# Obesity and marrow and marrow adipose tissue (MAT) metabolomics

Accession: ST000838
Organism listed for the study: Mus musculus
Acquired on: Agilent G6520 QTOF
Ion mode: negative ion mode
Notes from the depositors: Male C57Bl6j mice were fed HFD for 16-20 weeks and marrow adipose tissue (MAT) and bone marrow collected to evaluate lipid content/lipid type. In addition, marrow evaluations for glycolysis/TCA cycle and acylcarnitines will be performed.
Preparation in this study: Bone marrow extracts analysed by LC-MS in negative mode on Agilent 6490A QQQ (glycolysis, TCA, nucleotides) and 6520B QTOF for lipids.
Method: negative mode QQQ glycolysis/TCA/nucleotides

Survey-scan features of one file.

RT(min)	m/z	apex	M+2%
21.56	286.912	7.8e3	-
21.65	172.958	9.4e3	-
21.71	232.924	1.4e4	-
21.91	343.995	9.6e3	-
23.52	291.083	5.0e4	-
23.59	191.019	9.8e3	-
23.59	313.065	9.2e3	-
24.12	291.083	1.5e4	-
24.27	291.083	9.2e3	-
24.45	291.083	8.7e3	-
24.63	291.083	7.0e3	-
24.73	291.083	6.8e3	-
25.91	291.083	7.5e3	-
26.17	232.924	1.2e4	-
26.44	172.957	8.5e3	-
